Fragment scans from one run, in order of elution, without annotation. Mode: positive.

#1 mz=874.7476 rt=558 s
277.216 -- 9
563.502 -- 21
575.465 -- 19
577.518 -- 4
589.482 -- 8
601.486 -- 15
615.496 -- 18
839.723 -- 6
857.729 -- 100
874.745 -- 72

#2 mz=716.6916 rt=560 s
59.064 -- 23
317.206 -- 2
319.229 -- 5
331.229 -- 2
369.350 -- 15
370.352 -- 3
381.349 -- 13
383.367 -- 15
699.566 -- 19
716.688 -- 100

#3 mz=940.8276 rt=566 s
575.501 -- 5
577.516 -- 19
578.521 -- 6
579.524 -- 5
603.532 -- 25
623.502 -- 11
625.516 -- 3
649.517 -- 15
905.755 -- 100
923.756 -- 12

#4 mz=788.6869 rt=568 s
102.129 -- 26
184.073 -- 3
489.394 -- 2
491.408 -- 3
515.407 -- 1
575.502 -- 1
599.498 -- 1
601.519 -- 2
771.643 -- 1
788.684 -- 100

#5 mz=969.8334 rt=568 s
184.074 -- 12
604.533 -- 1
633.636 -- 1
652.535 -- 1
685.557 -- 3
687.497 -- 1
920.751 -- 1
934.783 -- 8
951.829 -- 1
969.825 -- 100

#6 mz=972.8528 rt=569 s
102.129 -- 10
369.352 -- 1
575.514 -- 1
579.528 -- 1
601.521 -- 1
613.470 -- 1
895.737 -- 1
937.730 -- 1
955.795 -- 1
972.851 -- 100

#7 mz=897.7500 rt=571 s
179.142 -- 1
277.216 -- 6
603.532 -- 18
613.480 -- 5
615.495 -- 32
617.507 -- 3
641.503 -- 2
810.583 -- 1
893.706 -- 1
897.747 -- 100

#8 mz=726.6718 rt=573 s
88.114 -- 100
369.349 -- 9
383.368 -- 10
397.381 -- 29
398.387 -- 37
399.387 -- 38
481.429 -- 12
509.455 -- 7
685.555 -- 7
691.594 -- 6

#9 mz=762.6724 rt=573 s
100.113 -- 4
184.074 -- 13
369.349 -- 4
397.382 -- 2
489.389 -- 1
520.517 -- 2
577.515 -- 3
702.571 -- 2
760.208 -- 1
762.670 -- 100

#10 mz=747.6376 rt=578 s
59.063 -- 7
341.202 -- 1
369.351 -- 1
370.361 -- 1
687.556 -- 1
687.583 -- 1
689.568 -- 1
709.549 -- 11
711.560 -- 4
747.637 -- 100

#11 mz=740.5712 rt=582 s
147.118 -- 2
161.132 -- 3
369.351 -- 100
397.381 -- 2
495.441 -- 3
694.558 -- 11
705.609 -- 2
723.538 -- 2
740.567 -- 42

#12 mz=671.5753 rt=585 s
147.117 -- 5
189.165 -- 4
203.183 -- 4
259.246 -- 4
303.231 -- 10
367.335 -- 30
369.350 -- 90
370.352 -- 11
654.610 -- 4
671.571 -- 100

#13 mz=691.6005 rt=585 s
135.117 -- 2
147.117 -- 3
161.132 -- 2
277.216 -- 12
295.226 -- 30
369.348 -- 3
397.382 -- 100
691.594 -- 45

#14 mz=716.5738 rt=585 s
175.147 -- 3
243.210 -- 4
319.225 -- 5
320.230 -- 4
368.163 -- 4
369.349 -- 100
397.384 -- 20
398.388 -- 21
670.559 -- 14
716.575 -- 84

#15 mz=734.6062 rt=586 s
320.233 -- 8
367.336 -- 9
369.348 -- 100
397.379 -- 26
398.386 -- 24
399.389 -- 19
671.556 -- 9
671.580 -- 13
699.598 -- 13
717.608 -- 28

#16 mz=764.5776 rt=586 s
102.128 -- 44
369.351 -- 100
370.354 -- 17
397.385 -- 16
465.390 -- 24
491.414 -- 27
577.512 -- 23
579.529 -- 37
687.573 -- 16
764.575 -- 74

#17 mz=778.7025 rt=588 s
88.113 -- 13
473.326 -- 3
479.408 -- 2
491.338 -- 3
505.420 -- 3
507.436 -- 2
549.484 -- 2
743.617 -- 20
761.622 -- 7
778.698 -- 100

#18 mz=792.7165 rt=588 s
102.129 -- 10
493.425 -- 4
495.430 -- 3
519.437 -- 3
521.457 -- 12
547.469 -- 8
575.500 -- 5
603.527 -- 3
775.676 -- 2
792.705 -- 100

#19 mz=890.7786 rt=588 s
573.487 -- 2
577.516 -- 43
579.530 -- 4
589.479 -- 7
591.497 -- 35
599.503 -- 2
617.513 -- 51
855.735 -- 6
873.746 -- 37
890.775 -- 100

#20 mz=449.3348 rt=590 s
59.063 -- 99
59.088 -- 3
135.081 -- 3
449.334 -- 100

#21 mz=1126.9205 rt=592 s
166.098 -- 4
491.365 -- 3
577.518 -- 19
589.480 -- 10
605.477 -- 4
615.492 -- 12
747.612 -- 10
871.733 -- 13
1109.745 -- 3
1126.916 -- 100

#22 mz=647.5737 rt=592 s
123.121 -- 5
159.116 -- 5
263.235 -- 7
279.233 -- 5
325.285 -- 5
367.336 -- 49
369.354 -- 18
385.353 -- 10
535.449 -- 3
647.572 -- 100

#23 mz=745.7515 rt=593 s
88.114 -- 30
341.202 -- 15
369.353 -- 29
370.349 -- 14
384.365 -- 19
398.385 -- 9
398.398 -- 9
687.551 -- 15
709.547 -- 100
709.573 -- 31

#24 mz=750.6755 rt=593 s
59.064 -- 1
88.113 -- 17
163.078 -- 1
369.350 -- 3
370.350 -- 1
397.380 -- 4
715.680 -- 1
715.781 -- 1
733.602 -- 1
750.666 -- 100

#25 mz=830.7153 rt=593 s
531.434 -- 4
533.457 -- 11
535.468 -- 9
557.452 -- 4
559.470 -- 7
571.471 -- 5
573.483 -- 14
601.515 -- 7
813.696 -- 6
830.717 -- 100

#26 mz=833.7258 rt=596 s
59.063 -- 5
369.348 -- 6
370.355 -- 4
519.447 -- 6
521.451 -- 10
545.445 -- 6
547.471 -- 12
573.492 -- 8
575.499 -- 6
833.727 -- 100

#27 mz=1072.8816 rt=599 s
297.243 -- 3
367.335 -- 5
369.353 -- 23
385.349 -- 3
647.576 -- 3
665.585 -- 5
682.612 -- 44
882.754 -- 2
883.751 -- 5
1072.878 -- 100

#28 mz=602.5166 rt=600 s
88.113 -- 29
89.088 -- 1
212.116 -- 5
369.345 -- 5
483.367 -- 8
602.514 -- 100

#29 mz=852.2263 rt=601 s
88.114 -- 6
369.348 -- 10
547.766 -- 21
548.774 -- 25
549.766 -- 7
611.871 -- 22
817.654 -- 7
849.675 -- 29
849.705 -- 7
852.228 -- 100

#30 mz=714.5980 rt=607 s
147.118 -- 3
149.130 -- 3
161.132 -- 2
203.183 -- 4
287.271 -- 4
367.343 -- 9
369.351 -- 100
370.362 -- 3
385.348 -- 3
714.598 -- 73

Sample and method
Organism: Rattus norvegicus
Study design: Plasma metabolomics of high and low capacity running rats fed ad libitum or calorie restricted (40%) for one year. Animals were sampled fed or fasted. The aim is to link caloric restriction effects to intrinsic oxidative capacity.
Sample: time: 52 weeks of diet; genotype: low capacity runner; feeding state: Fed; material: plasma; method: reversed phase LC-QTOF; treatment: ad libitum feeding
Data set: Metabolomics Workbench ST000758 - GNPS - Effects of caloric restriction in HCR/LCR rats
